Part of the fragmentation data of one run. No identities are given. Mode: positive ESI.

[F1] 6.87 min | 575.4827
<peaks>
(555.434 0.26)
(414.378 0.25)
(413.376 0.66)
(396.375 0.23)
(365.134 0.31)
(338.107 0.20)
(337.103 1.00)
(262.119 0.21)
(261.111 0.29)
(119.083 0.24)
</peaks>

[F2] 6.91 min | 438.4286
<peaks>
(422.355 0.21)
(421.353 0.73)
(395.177 0.07)
(271.259 0.07)
(240.149 0.19)
(239.149 1.00)
(221.139 0.06)
(183.210 0.11)
(177.113 0.11)
(133.086 0.21)
</peaks>

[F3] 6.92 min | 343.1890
<peaks>
(340.728 0.06)
(305.382 0.07)
(164.077 0.17)
(163.102 0.07)
(163.075 1.00)
(149.060 0.06)
(141.086 0.06)
(123.043 0.06)
(106.036 0.11)
(105.034 0.32)
</peaks>

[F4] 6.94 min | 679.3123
<peaks>
(677.475 0.15)
(367.139 0.10)
(366.138 0.38)
(365.136 1.00)
(339.113 0.04)
(338.107 0.13)
(337.105 0.59)
(233.083 0.03)
(204.028 0.03)
(177.113 0.05)
</peaks>

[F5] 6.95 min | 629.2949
<peaks>
(505.511 0.91)
(493.328 0.85)
(389.903 0.79)
(351.712 0.85)
(309.685 0.76)
(295.194 0.79)
(281.248 1.00)
(221.139 0.82)
(144.075 0.79)
(134.067 0.74)
</peaks>

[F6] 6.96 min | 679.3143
<peaks>
(677.484 0.05)
(376.151 0.05)
(367.142 0.10)
(366.140 0.26)
(365.136 1.00)
(338.108 0.15)
(337.105 0.53)
(337.042 0.05)
(168.109 0.04)
(133.086 0.05)
</peaks>

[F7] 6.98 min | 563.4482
<peaks>
(555.892 0.41)
(555.383 0.37)
(554.875 0.51)
(525.345 0.28)
(487.361 1.00)
(483.406 0.40)
(482.408 0.61)
(282.260 0.35)
(281.243 0.82)
(133.091 0.61)
</peaks>

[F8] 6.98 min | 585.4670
<peaks>
(583.292 0.74)
(576.882 0.34)
(547.355 0.34)
(469.333 0.53)
(386.205 0.34)
(338.108 0.59)
(337.103 1.00)
(310.925 0.36)
(257.234 0.40)
(240.160 0.34)
</peaks>

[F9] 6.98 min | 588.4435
<peaks>
(585.828 0.49)
(585.393 0.59)
(569.364 0.82)
(476.399 0.51)
(470.364 0.64)
(382.802 0.46)
(337.103 1.00)
(304.185 0.62)
(303.175 0.66)
(199.124 0.52)
</peaks>

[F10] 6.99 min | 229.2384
<peaks>
(191.178 0.38)
(173.152 0.30)
(165.162 0.29)
(153.124 0.28)
(149.129 0.38)
(131.107 0.57)
(125.097 0.48)
(117.093 0.50)
(111.117 0.30)
(103.076 1.00)
</peaks>

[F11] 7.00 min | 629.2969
<peaks>
(578.320 0.74)
(415.192 0.66)
(413.411 0.60)
(261.109 1.00)
(199.116 0.68)
(184.113 0.66)
(177.121 0.76)
(153.117 0.60)
(131.088 0.58)
(102.075 0.63)
</peaks>

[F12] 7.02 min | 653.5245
<peaks>
(645.456 0.04)
(339.110 0.09)
(338.107 0.30)
(337.104 1.00)
(291.222 0.03)
(220.978 0.03)
(177.107 0.04)
(133.085 0.07)
</peaks>

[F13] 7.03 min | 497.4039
<peaks>
(491.818 0.27)
(491.325 0.46)
(489.849 0.27)
(489.344 0.58)
(488.838 1.00)
(282.249 0.40)
(281.248 0.92)
(269.250 0.29)
(261.108 0.23)
(95.083 0.22)
</peaks>

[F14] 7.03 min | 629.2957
<peaks>
(623.440 0.56)
(622.929 1.00)
(513.378 0.37)
(261.112 0.43)
(222.117 0.38)
(208.055 0.32)
(189.043 0.36)
(168.101 0.33)
(163.077 0.40)
(133.085 0.46)
</peaks>

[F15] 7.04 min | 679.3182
<peaks>
(677.361 0.11)
(633.354 0.04)
(454.543 0.04)
(391.066 0.05)
(367.140 0.06)
(366.138 0.33)
(365.136 1.00)
(338.110 0.17)
(337.105 0.62)
(315.125 0.04)
</peaks>

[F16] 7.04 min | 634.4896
<peaks>
(632.447 1.00)
(631.950 0.95)
(631.450 0.98)
(631.240 0.24)
(625.890 0.23)
(499.348 0.22)
(312.309 0.21)
(309.195 0.25)
(270.122 0.24)
(128.157 0.22)
</peaks>

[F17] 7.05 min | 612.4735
<peaks>
(610.441 0.60)
(609.935 0.62)
(609.437 1.00)
(600.920 0.29)
(532.391 0.31)
(531.391 0.33)
(396.368 0.27)
(395.365 0.74)
(337.097 0.39)
(133.088 0.33)
</peaks>

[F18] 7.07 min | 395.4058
<peaks>
(377.330 0.51)
(275.270 0.49)
(255.208 0.41)
(195.121 0.53)
(173.135 0.41)
(159.115 0.68)
(147.116 0.33)
(145.099 1.00)
(133.102 0.53)
(119.081 0.37)
</peaks>

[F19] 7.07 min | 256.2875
<peaks>
(239.154 0.34)
(229.925 0.31)
(207.886 0.36)
(163.074 1.00)
(105.033 0.39)
(91.057 0.43)
</peaks>

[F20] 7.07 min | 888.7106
<peaks>
(885.460 0.55)
(872.610 0.46)
(871.608 0.55)
(674.638 0.49)
(638.800 0.44)
(361.213 0.38)
(281.243 1.00)
(214.197 0.46)
(167.089 0.42)
(122.105 0.39)
</peaks>

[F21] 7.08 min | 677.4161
<peaks>
(597.396 0.05)
(557.407 0.12)
(508.040 0.04)
(366.139 0.19)
(365.137 1.00)
(338.108 0.09)
(337.105 0.44)
(279.194 0.04)
(195.058 0.04)
(175.131 0.05)
</peaks>

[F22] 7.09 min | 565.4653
<peaks>
(559.885 0.20)
(557.898 0.29)
(557.391 0.47)
(556.898 1.00)
(490.585 0.19)
(421.238 0.22)
(337.104 0.16)
(296.186 0.16)
(251.124 0.20)
(133.086 0.38)
</peaks>

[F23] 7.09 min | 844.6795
<peaks>
(827.578 1.00)
(773.601 0.38)
(692.285 0.33)
(282.247 0.43)
(281.249 0.42)
(275.145 0.31)
(193.099 0.31)
(153.980 0.31)
(121.099 0.37)
(95.087 0.32)
</peaks>

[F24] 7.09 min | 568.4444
<peaks>
(566.914 0.11)
(566.412 0.43)
(565.911 0.76)
(565.409 1.00)
(560.383 0.12)
(559.874 0.15)
(557.398 0.28)
(556.900 0.29)
(251.123 0.11)
(133.086 0.12)
</peaks>

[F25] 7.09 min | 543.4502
<peaks>
(537.366 0.28)
(535.885 0.37)
(535.386 0.24)
(534.883 1.00)
(510.508 0.27)
(337.105 0.23)
(309.188 0.26)
(269.254 0.19)
(133.087 0.51)
(124.082 0.19)
</peaks>

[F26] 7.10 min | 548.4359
<peaks>
(546.875 0.37)
(546.374 0.69)
(545.874 1.00)
(537.864 0.19)
(537.353 0.11)
(450.272 0.10)
(439.744 0.13)
(377.217 0.11)
(337.106 0.28)
(333.184 0.10)
</peaks>

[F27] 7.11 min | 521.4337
<peaks>
(518.824 0.17)
(515.844 0.43)
(515.344 0.28)
(513.869 0.25)
(513.377 0.67)
(512.869 1.00)
(333.190 0.25)
(269.249 0.19)
(221.145 0.23)
(133.083 0.37)
</peaks>

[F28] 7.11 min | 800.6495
<peaks>
(783.621 0.33)
(708.468 0.36)
(707.486 0.70)
(702.529 0.92)
(413.354 0.42)
(386.921 0.36)
(362.276 0.36)
(281.244 1.00)
(261.706 0.34)
(219.215 0.33)
</peaks>

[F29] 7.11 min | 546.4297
<peaks>
(543.897 0.58)
(543.396 1.00)
(537.860 0.31)
(537.361 0.30)
(535.886 0.48)
(535.381 0.71)
(534.884 0.84)
(337.108 0.66)
(177.112 0.34)
(133.085 0.38)
</peaks>

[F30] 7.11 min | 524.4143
<peaks>
(522.887 0.19)
(522.392 0.27)
(521.882 0.70)
(521.383 1.00)
(515.849 0.15)
(515.348 0.35)
(513.871 0.35)
(513.372 0.34)
(512.868 0.49)
(133.087 0.26)
</peaks>

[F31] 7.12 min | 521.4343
<peaks>
(518.820 0.10)
(515.845 0.08)
(515.351 0.30)
(513.866 0.13)
(513.372 0.42)
(512.869 1.00)
(498.489 0.09)
(439.169 0.09)
(177.111 0.17)
(133.084 0.17)
</peaks>

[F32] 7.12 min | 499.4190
<peaks>
(497.364 0.14)
(493.836 0.15)
(493.337 0.28)
(492.367 0.11)
(491.856 0.32)
(491.359 0.62)
(490.858 1.00)
(285.285 0.11)
(254.140 0.12)
(133.084 0.23)
</peaks>

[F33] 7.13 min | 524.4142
<peaks>
(522.388 0.40)
(522.224 0.16)
(521.884 1.00)
(521.383 0.78)
(515.848 0.43)
(515.350 0.79)
(513.889 0.16)
(513.374 0.34)
(512.870 0.69)
(417.226 0.24)
</peaks>

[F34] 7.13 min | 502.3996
<peaks>
(499.874 0.43)
(499.371 1.00)
(493.838 0.44)
(493.335 0.86)
(492.359 0.44)
(491.860 0.22)
(491.355 0.96)
(490.857 0.89)
(421.194 0.24)
(177.112 0.21)
</peaks>

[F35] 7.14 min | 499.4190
<peaks>
(493.837 0.22)
(493.336 0.29)
(492.357 0.10)
(491.861 0.29)
(491.359 0.60)
(490.856 1.00)
(482.843 0.10)
(395.222 0.20)
(261.113 0.18)
(133.084 0.12)
</peaks>

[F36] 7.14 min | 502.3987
<peaks>
(500.376 0.31)
(499.872 0.87)
(499.367 0.77)
(494.335 0.25)
(493.836 0.44)
(493.337 0.52)
(491.861 0.29)
(491.363 0.63)
(490.858 1.00)
(421.195 0.47)
</peaks>

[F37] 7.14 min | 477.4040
<peaks>
(471.825 0.13)
(471.326 0.37)
(469.849 0.18)
(469.344 0.62)
(468.845 1.00)
(371.235 0.11)
(370.734 0.21)
(362.220 0.10)
(265.159 0.14)
(133.086 0.20)
</peaks>

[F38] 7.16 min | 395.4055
<peaks>
(289.287 0.25)
(275.271 0.37)
(241.195 0.37)
(159.117 0.87)
(157.100 0.28)
(147.117 0.35)
(145.101 1.00)
(133.099 0.74)
(131.086 0.51)
(105.070 0.28)
</peaks>

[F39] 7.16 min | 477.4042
<peaks>
(471.823 0.13)
(471.320 0.41)
(469.844 0.20)
(469.345 0.40)
(468.845 1.00)
(370.738 0.14)
(362.218 0.16)
(333.183 0.14)
(133.086 0.14)
(102.069 0.18)
</peaks>

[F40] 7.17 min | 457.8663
<peaks>
(456.350 0.30)
(455.347 0.37)
(450.312 0.22)
(449.813 0.36)
(449.310 1.00)
(447.832 0.30)
(447.333 0.29)
(446.833 0.44)
(351.194 0.29)
(133.085 0.23)
</peaks>

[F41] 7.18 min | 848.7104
<peaks>
(832.612 0.34)
(832.592 0.59)
(831.602 1.00)
(460.693 0.22)
(329.300 0.23)
(309.189 0.38)
(285.279 0.30)
(241.251 0.27)
(133.083 0.28)
(117.089 0.20)
</peaks>

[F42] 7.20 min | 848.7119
<peaks>
(846.509 0.23)
(833.608 0.23)
(832.615 0.31)
(831.605 1.00)
(831.382 0.23)
(808.004 0.22)
(807.984 0.31)
(353.220 0.23)
(221.137 0.36)
(137.104 0.22)
</peaks>

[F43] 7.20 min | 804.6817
<peaks>
(788.585 0.42)
(787.568 1.00)
(547.397 0.39)
(337.105 0.20)
(311.182 0.23)
(293.174 0.19)
(285.272 0.36)
(235.155 0.18)
(221.137 0.23)
(133.086 0.26)
</peaks>

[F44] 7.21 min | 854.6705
<peaks>
(850.640 0.92)
(730.658 0.69)
(508.282 0.75)
(460.288 0.75)
(308.263 1.00)
(286.934 0.69)
(259.094 0.72)
(234.807 0.67)
(233.113 0.69)
(228.131 0.69)
</peaks>

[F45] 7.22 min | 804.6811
<peaks>
(789.599 0.18)
(788.572 0.38)
(787.579 1.00)
(547.404 0.54)
(329.204 0.23)
(311.188 0.39)
(294.176 0.19)
(293.179 0.29)
(177.112 0.26)
(133.085 0.50)
</peaks>

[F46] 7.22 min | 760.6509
<peaks>
(744.545 0.61)
(743.550 1.00)
(366.044 0.16)
(350.732 0.20)
(329.309 0.32)
(310.200 0.17)
(309.191 0.20)
(265.164 0.25)
(251.810 0.18)
(133.087 0.23)
</peaks>

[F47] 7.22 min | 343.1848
<peaks>
(325.262 0.06)
(323.167 0.06)
(302.025 0.07)
(286.063 0.07)
(260.193 0.06)
(165.078 0.06)
(164.078 0.20)
(163.075 1.00)
(106.037 0.07)
(105.033 0.21)
</peaks>

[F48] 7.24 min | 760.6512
<peaks>
(745.553 0.22)
(744.562 0.57)
(743.549 1.00)
(368.925 0.19)
(353.208 0.30)
(329.304 0.43)
(265.163 0.31)
(221.135 0.21)
(177.109 0.39)
(133.085 0.72)
</peaks>

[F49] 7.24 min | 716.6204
<peaks>
(713.445 0.19)
(700.524 0.40)
(699.529 1.00)
(655.507 0.29)
(352.219 0.17)
(337.098 0.19)
(329.302 0.18)
(221.141 0.22)
(177.112 0.25)
(133.083 0.45)
</peaks>

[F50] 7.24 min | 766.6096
<peaks>
(763.689 0.86)
(756.853 0.89)
(678.149 0.79)
(644.385 0.93)
(619.920 0.79)
(486.177 0.86)
(327.755 0.89)
(243.159 0.86)
(177.117 0.89)
(159.124 1.00)
</peaks>

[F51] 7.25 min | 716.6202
<peaks>
(700.521 0.39)
(699.526 1.00)
(503.304 0.17)
(353.215 0.25)
(329.305 0.19)
(285.280 0.15)
(221.138 0.14)
(177.113 0.13)
(175.133 0.17)
(133.087 0.20)
</peaks>

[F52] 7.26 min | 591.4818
<peaks>
(429.376 0.17)
(413.366 0.06)
(412.366 0.32)
(411.362 1.00)
(157.094 0.06)
(145.097 0.05)
(134.106 0.04)
(133.101 0.06)
(107.050 0.11)
(95.085 0.05)
</peaks>

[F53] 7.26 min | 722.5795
<peaks>
(719.558 0.75)
(718.554 0.75)
(599.628 0.75)
(520.335 0.75)
(404.681 0.83)
(315.683 1.00)
(299.838 0.81)
(243.168 0.86)
(160.106 0.83)
(133.087 0.92)
</peaks>

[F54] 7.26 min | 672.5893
<peaks>
(657.511 0.38)
(656.494 0.56)
(655.498 1.00)
(309.188 0.38)
(301.854 0.23)
(285.280 0.22)
(274.180 0.27)
(265.163 0.28)
(204.150 0.24)
(133.087 0.34)
</peaks>

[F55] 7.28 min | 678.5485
<peaks>
(675.529 0.06)
(674.518 0.07)
(367.142 0.10)
(366.140 0.32)
(365.136 1.00)
(338.107 0.15)
(337.103 0.67)
(303.911 0.05)
(177.109 0.07)
(105.030 0.06)
</peaks>

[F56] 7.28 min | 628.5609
<peaks>
(626.385 0.20)
(612.474 0.68)
(611.475 1.00)
(415.249 0.29)
(329.306 0.18)
(309.190 0.19)
(286.281 0.19)
(285.278 0.17)
(265.167 0.31)
(221.139 0.23)
</peaks>

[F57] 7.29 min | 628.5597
<peaks>
(613.492 0.16)
(612.475 0.36)
(611.473 1.00)
(415.253 0.15)
(286.285 0.12)
(285.280 0.12)
(265.167 0.18)
(221.138 0.18)
(177.114 0.10)
(133.086 0.24)
</peaks>

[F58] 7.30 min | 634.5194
<peaks>
(473.270 0.81)
(432.899 0.75)
(392.179 0.72)
(365.129 1.00)
(221.134 0.84)
(216.131 0.72)
(193.003 0.72)
(179.007 0.75)
(177.118 0.72)
(103.077 0.81)
</peaks>

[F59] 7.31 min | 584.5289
<peaks>
(569.452 0.21)
(568.446 0.38)
(567.444 1.00)
(371.225 0.13)
(329.305 0.12)
(286.282 0.10)
(285.274 0.16)
(221.137 0.12)
(177.111 0.24)
(133.086 0.20)
</peaks>

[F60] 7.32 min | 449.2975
<peaks>
(396.297 0.05)
(371.303 0.08)
(370.301 0.20)
(369.296 1.00)
(369.230 0.05)
(282.753 0.05)
(187.014 0.05)
(177.111 0.05)
(153.095 0.05)
(144.111 0.06)
</peaks>

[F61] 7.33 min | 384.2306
<peaks>
(331.216 0.50)
(319.159 0.50)
(299.189 0.95)
(281.167 0.40)
(273.071 0.64)
(272.067 1.00)
(252.094 0.53)
(216.040 0.43)
(198.031 0.43)
(141.964 0.40)
</peaks>

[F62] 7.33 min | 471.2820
<peaks>
(373.188 1.00)
(362.314 0.67)
(354.331 0.70)
(353.245 0.79)
(318.009 0.64)
(295.232 0.76)
(253.134 0.64)
(243.094 0.73)
(145.096 0.67)
(133.085 0.64)
</peaks>

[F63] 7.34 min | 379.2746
<peaks>
(337.106 0.07)
(251.088 0.24)
(251.038 0.06)
(250.086 1.00)
(232.076 0.29)
(205.083 0.05)
(204.082 0.18)
(203.075 0.08)
(177.071 0.05)
(105.033 0.05)
</peaks>

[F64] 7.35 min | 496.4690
<peaks>
(481.397 0.10)
(480.390 0.23)
(479.395 1.00)
(329.305 0.11)
(285.285 0.10)
(283.176 0.38)
(221.138 0.10)
(177.112 0.12)
(134.090 0.11)
(133.085 0.11)
</peaks>

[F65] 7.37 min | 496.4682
<peaks>
(481.400 0.08)
(480.399 0.31)
(479.393 1.00)
(329.306 0.07)
(285.278 0.07)
(284.177 0.07)
(283.174 0.27)
(195.121 0.08)
(177.114 0.15)
(133.087 0.15)
</peaks>

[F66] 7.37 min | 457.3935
<peaks>
(455.189 0.70)
(438.386 0.38)
(417.769 0.38)
(414.378 0.45)
(413.386 1.00)
(396.372 0.47)
(371.312 0.37)
(336.750 0.42)
(329.250 0.38)
(141.118 0.38)
</peaks>

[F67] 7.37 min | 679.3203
<peaks>
(616.722 0.06)
(606.327 0.05)
(591.878 0.05)
(366.140 0.42)
(365.135 1.00)
(338.109 0.26)
(337.106 0.65)
(271.225 0.05)
(163.076 0.06)
(135.082 0.06)
</peaks>

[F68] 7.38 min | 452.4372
<peaks>
(436.368 0.31)
(435.366 1.00)
(413.377 0.28)
(395.373 0.13)
(285.276 0.09)
(239.148 0.37)
(177.110 0.15)
(141.112 0.09)
(133.085 0.19)
(107.086 0.08)
</peaks>

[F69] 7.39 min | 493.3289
<peaks>
(479.402 0.12)
(415.333 0.06)
(414.326 0.15)
(413.322 1.00)
(399.347 0.06)
(392.337 0.09)
(391.341 0.11)
(223.206 0.07)
(163.127 0.07)
(118.979 0.07)
</peaks>

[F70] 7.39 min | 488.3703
<peaks>
(485.406 0.07)
(468.764 0.07)
(392.341 0.07)
(391.340 1.00)
(307.296 0.08)
(233.080 0.07)
(195.123 0.11)
(155.117 0.08)
(134.957 0.07)
(133.089 0.16)
</peaks>

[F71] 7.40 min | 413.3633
<peaks>
(395.795 0.38)
(393.358 1.00)
(391.794 0.38)
(267.258 0.45)
(229.197 0.47)
(204.031 0.43)
(175.990 0.47)
(169.085 0.41)
(106.048 0.48)
(105.031 0.38)
</peaks>

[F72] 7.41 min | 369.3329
<peaks>
(367.324 1.00)
(367.206 1.00)
(367.142 1.00)
(363.947 0.57)
(233.229 0.57)
(199.153 0.62)
(187.145 0.59)
(176.151 0.54)
(161.129 0.65)
(141.093 0.62)
</peaks>

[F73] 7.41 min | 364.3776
<peaks>
(348.318 0.35)
(347.318 0.47)
(334.794 0.18)
(243.099 0.41)
(236.942 0.17)
(151.095 1.00)
(137.056 0.18)
(133.083 0.28)
(106.033 0.16)
(87.029 0.15)
</peaks>

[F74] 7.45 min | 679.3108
<peaks>
(457.348 0.04)
(367.138 0.10)
(366.138 0.17)
(365.134 1.00)
(338.107 0.14)
(337.106 0.42)
(320.880 0.04)
(177.110 0.05)
(168.127 0.03)
(124.080 0.03)
</peaks>

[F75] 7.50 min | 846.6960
<peaks>
(829.585 0.15)
(321.846 0.10)
(308.186 0.10)
(284.266 0.29)
(283.263 1.00)
(274.177 0.10)
(194.040 0.10)
(177.121 0.10)
(176.135 0.10)
(153.987 0.10)
</peaks>

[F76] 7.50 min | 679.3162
<peaks>
(677.469 0.05)
(381.740 0.05)
(367.130 0.08)
(366.141 0.30)
(365.135 1.00)
(338.106 0.17)
(337.104 0.51)
(233.168 0.08)
(169.098 0.05)
(97.067 0.05)
</peaks>

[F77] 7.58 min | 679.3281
<peaks>
(504.323 0.05)
(367.134 0.06)
(366.136 0.27)
(365.134 1.00)
(338.110 0.19)
(337.105 0.69)
(296.926 0.05)
(157.125 0.05)
(117.091 0.09)
(102.071 0.05)
</peaks>

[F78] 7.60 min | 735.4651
<peaks>
(635.459 0.23)
(634.449 0.26)
(616.448 0.77)
(615.445 1.00)
(473.555 0.23)
(404.053 0.23)
(283.114 0.33)
(281.104 0.26)
(239.090 0.27)
(224.143 0.29)
</peaks>

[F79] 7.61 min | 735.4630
<peaks>
(635.452 0.28)
(634.455 0.25)
(633.455 0.18)
(617.458 0.24)
(616.443 0.41)
(615.443 1.00)
(346.185 0.17)
(337.111 0.20)
(239.083 0.40)
(142.939 0.23)
</peaks>

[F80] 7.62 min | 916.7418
<peaks>
(789.989 0.62)
(677.977 1.00)
(545.952 0.25)
(453.952 0.42)
(433.941 0.29)
(321.929 0.30)
(319.936 0.38)
(247.936 0.32)
(229.929 0.33)
(228.916 0.25)
</peaks>

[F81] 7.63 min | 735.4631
<peaks>
(671.365 0.28)
(635.466 0.31)
(634.461 0.38)
(616.449 0.63)
(615.443 1.00)
(283.116 0.38)
(177.111 0.27)
(158.092 0.27)
(142.937 0.27)
(133.085 0.29)
</peaks>

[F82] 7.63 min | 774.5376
<peaks>
(699.516 0.07)
(679.494 0.09)
(678.483 0.28)
(677.479 1.00)
(674.540 0.08)
(659.473 0.07)
(516.582 0.06)
(424.919 0.06)
(244.820 0.06)
(233.070 0.07)
</peaks>

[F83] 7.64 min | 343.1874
<peaks>
(313.208 0.12)
(291.197 0.08)
(263.843 0.06)
(164.080 0.13)
(163.108 0.07)
(163.075 1.00)
(153.090 0.08)
(135.110 0.07)
(105.034 0.55)
(97.079 0.07)
</peaks>

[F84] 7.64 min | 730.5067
<peaks>
(634.459 0.28)
(633.452 1.00)
(615.451 0.10)
(344.899 0.10)
(336.710 0.10)
(287.187 0.11)
(243.146 0.10)
(199.126 0.10)
(163.081 0.11)
(117.093 0.17)
</peaks>

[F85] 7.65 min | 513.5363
<peaks>
(275.260 0.08)
(258.251 0.14)
(257.248 0.69)
(240.240 0.26)
(239.236 1.00)
(221.225 0.12)
(151.148 0.06)
(137.133 0.07)
(123.116 0.15)
(109.100 0.22)
</peaks>

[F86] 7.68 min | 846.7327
<peaks>
(830.649 0.81)
(829.624 0.67)
(570.458 0.58)
(481.420 0.63)
(283.269 0.56)
(254.189 0.56)
(231.194 0.65)
(177.115 0.67)
(173.155 1.00)
(115.114 0.84)
</peaks>

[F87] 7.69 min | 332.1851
<peaks>
(330.294 0.05)
(313.300 0.06)
(291.235 0.06)
(281.254 0.05)
(249.151 0.04)
(150.063 0.13)
(149.059 1.00)
(133.086 0.05)
(119.981 0.04)
(105.033 0.44)
</peaks>

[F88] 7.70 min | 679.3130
<peaks>
(662.444 0.03)
(366.138 0.27)
(365.136 1.00)
(338.109 0.09)
(337.106 0.54)
(335.183 0.04)
(309.353 0.03)
(221.138 0.03)
(191.784 0.03)
(146.094 0.06)
</peaks>

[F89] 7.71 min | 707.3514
<peaks>
(676.876 0.09)
(367.137 0.13)
(366.138 0.56)
(365.136 1.00)
(309.196 0.08)
(257.812 0.08)
(195.889 0.08)
(183.100 0.08)
(139.060 0.10)
(133.086 0.08)
</peaks>

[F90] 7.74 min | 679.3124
<peaks>
(676.458 0.04)
(367.137 0.05)
(366.140 0.24)
(365.137 1.00)
(338.109 0.16)
(337.105 0.46)
(221.144 0.04)
(221.031 0.04)
(155.107 0.04)
(133.087 0.05)
</peaks>

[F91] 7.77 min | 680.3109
<peaks>
(501.283 0.06)
(415.658 0.06)
(395.763 0.06)
(368.139 0.08)
(367.139 0.10)
(366.139 0.28)
(365.135 1.00)
(338.107 0.13)
(337.105 0.79)
(239.142 0.06)
</peaks>

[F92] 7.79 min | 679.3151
<peaks>
(366.138 0.33)
(365.135 1.00)
(340.960 0.06)
(338.106 0.08)
(337.107 0.68)
(262.195 0.06)
(251.817 0.07)
(199.119 0.06)
(195.806 0.06)
(177.115 0.06)
</peaks>

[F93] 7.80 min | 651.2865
<peaks>
(400.986 0.05)
(343.162 0.06)
(339.128 0.12)
(339.107 0.06)
(338.107 0.25)
(337.106 1.00)
(314.685 0.06)
(294.345 0.05)
(177.110 0.06)
(117.094 0.06)
</peaks>

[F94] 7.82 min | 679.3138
<peaks>
(367.146 0.05)
(366.139 0.33)
(365.136 1.00)
(355.237 0.05)
(338.107 0.06)
(337.104 0.50)
(331.727 0.05)
(278.158 0.05)
(177.113 0.06)
(175.130 0.05)
</peaks>

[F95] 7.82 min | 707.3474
<peaks>
(558.107 0.06)
(366.139 0.16)
(365.134 1.00)
(323.940 0.06)
(300.196 0.06)
(296.203 0.07)
(186.121 0.06)
(129.892 0.06)
(125.103 0.06)
(117.091 0.11)
</peaks>

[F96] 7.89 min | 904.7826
<peaks>
(887.643 0.82)
(365.123 0.82)
(347.300 0.89)
(291.211 0.86)
(290.248 0.82)
(289.236 0.82)
(204.153 1.00)
(194.012 0.82)
(176.145 0.79)
(163.084 0.93)
</peaks>

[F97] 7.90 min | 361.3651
<peaks>
(187.145 0.04)
(164.126 0.04)
(164.080 0.15)
(163.076 1.00)
(154.002 0.04)
(145.089 0.03)
(133.823 0.03)
(133.086 0.04)
(106.035 0.04)
(105.033 0.29)
</peaks>

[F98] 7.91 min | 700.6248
<peaks>
(684.529 0.92)
(683.530 1.00)
(337.098 0.70)
(313.312 0.65)
(221.137 0.61)
(199.126 0.73)
(177.112 0.51)
(175.132 1.00)
(163.078 0.57)
(117.091 0.74)
</peaks>

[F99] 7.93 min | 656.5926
<peaks>
(640.521 0.56)
(639.502 1.00)
(551.432 0.42)
(339.116 0.34)
(338.107 0.38)
(337.103 0.51)
(313.309 0.35)
(254.192 0.34)
(133.087 0.37)
(115.078 0.33)
</peaks>

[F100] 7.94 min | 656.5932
<peaks>
(641.479 0.27)
(640.504 0.30)
(639.505 1.00)
(417.296 0.27)
(338.111 0.33)
(337.105 0.24)
(269.275 0.26)
(265.165 0.32)
(175.134 0.28)
(133.086 0.39)
</peaks>

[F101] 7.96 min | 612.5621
<peaks>
(596.479 0.33)
(595.477 1.00)
(371.228 0.23)
(357.337 0.21)
(337.109 0.10)
(313.310 0.10)
(308.731 0.08)
(221.139 0.16)
(177.112 0.13)
(133.085 0.10)
</peaks>

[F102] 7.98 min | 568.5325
<peaks>
(553.456 0.34)
(552.457 0.24)
(551.451 1.00)
(357.326 0.23)
(327.196 0.15)
(313.315 0.10)
(309.198 0.11)
(221.134 0.16)
(155.179 0.14)
(133.087 0.11)
</peaks>

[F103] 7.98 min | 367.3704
<peaks>
(365.136 1.00)
(302.312 0.03)
(257.117 0.03)
(243.227 0.03)
(214.168 0.03)
(161.137 0.03)
(145.103 0.03)
(133.105 0.04)
</peaks>

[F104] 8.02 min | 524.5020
<peaks>
(522.594 0.23)
(522.213 0.12)
(508.424 0.41)
(507.423 1.00)
(365.127 0.12)
(357.332 0.17)
(283.177 0.17)
(221.135 0.12)
(177.112 0.24)
(133.086 0.13)
</peaks>

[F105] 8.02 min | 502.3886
<peaks>
(422.384 0.13)
(407.356 0.10)
(406.361 0.28)
(405.357 1.00)
(405.173 0.06)
(365.139 0.16)
(337.108 0.09)
(195.121 0.16)
(155.181 0.06)
(117.098 0.07)
</peaks>

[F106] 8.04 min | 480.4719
<peaks>
(465.408 0.11)
(464.400 0.38)
(463.397 1.00)
(313.305 0.08)
(269.278 0.08)
(240.150 0.06)
(239.150 0.23)
(177.110 0.06)
(133.085 0.17)
(117.087 0.05)
</peaks>

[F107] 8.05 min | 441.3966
<peaks>
(439.357 1.00)
(421.366 0.92)
(354.088 0.92)
(311.265 0.84)
(293.291 0.84)
(277.088 0.80)
(196.124 0.96)
(181.091 0.80)
(177.107 0.96)
(163.081 0.96)
</peaks>

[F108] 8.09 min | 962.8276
<peaks>
(945.721 1.00)
(793.941 0.96)
(502.316 0.92)
(398.025 0.81)
(343.177 0.85)
(337.163 0.88)
(335.227 0.85)
(311.936 0.96)
(175.131 0.88)
(173.151 0.81)
</peaks>

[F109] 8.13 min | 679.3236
<peaks>
(677.618 0.03)
(652.151 0.03)
(366.136 0.14)
(365.135 1.00)
(338.112 0.11)
(337.103 0.37)
(265.162 0.03)
(233.129 0.03)
(177.107 0.03)
(175.134 0.06)
</peaks>

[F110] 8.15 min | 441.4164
<peaks>
(310.673 0.50)
(287.243 0.63)
(285.011 0.52)
(215.188 0.48)
(189.160 0.48)
(149.093 0.46)
(137.097 0.50)
(135.943 0.57)
(135.115 0.46)
(107.084 1.00)
</peaks>

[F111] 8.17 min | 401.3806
<peaks>
(399.317 0.90)
(383.341 0.90)
(295.167 0.93)
(283.118 0.97)
(261.111 1.00)
(237.095 0.97)
(121.064 0.83)
(116.018 0.90)
(107.045 0.97)
(105.064 0.83)
</peaks>

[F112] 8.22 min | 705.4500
<peaks>
(604.439 0.17)
(586.437 0.40)
(585.432 0.96)
(405.298 0.18)
(366.142 0.59)
(365.136 1.00)
(309.279 0.20)
(243.121 0.18)
(239.089 0.17)
(221.140 0.17)
</peaks>

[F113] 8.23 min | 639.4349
<peaks>
(637.468 0.05)
(561.425 0.12)
(560.420 0.32)
(559.417 1.00)
(337.099 0.04)
(270.747 0.03)
(199.130 0.03)
</peaks>

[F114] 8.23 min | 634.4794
<peaks>
(628.961 0.09)
(559.417 0.31)
(556.474 0.15)
(555.464 0.49)
(554.462 1.00)
(538.445 0.15)
(537.439 0.45)
(283.259 0.09)
(169.193 0.07)
(141.119 0.11)
</peaks>

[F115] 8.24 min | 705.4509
<peaks>
(606.459 0.19)
(604.441 0.33)
(586.438 0.33)
(585.431 0.64)
(366.140 0.17)
(365.136 1.00)
(309.283 0.13)
(287.140 0.15)
(255.827 0.13)
(239.088 0.17)
</peaks>

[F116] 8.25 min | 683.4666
<peaks>
(605.453 0.06)
(604.445 0.33)
(603.443 1.00)
(599.493 0.07)
(598.493 0.07)
(559.416 0.07)
(395.245 0.05)
(366.137 0.08)
(365.131 0.13)
(338.110 0.07)
</peaks>

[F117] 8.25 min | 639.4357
<peaks>
(637.534 0.06)
(637.466 0.07)
(636.506 0.06)
(561.419 0.22)
(560.420 0.26)
(559.417 1.00)
(556.470 0.08)
(353.212 0.08)
(297.316 0.06)
(254.141 0.06)
</peaks>

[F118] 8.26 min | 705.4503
<peaks>
(605.459 0.16)
(604.438 0.12)
(586.434 0.30)
(585.433 0.70)
(366.138 0.53)
(365.136 1.00)
(240.096 0.11)
(239.086 0.11)
(177.110 0.11)
(117.091 0.14)
</peaks>

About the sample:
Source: Homo sapiens
Acquired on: maXis
Sample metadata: material: skin swab
Project: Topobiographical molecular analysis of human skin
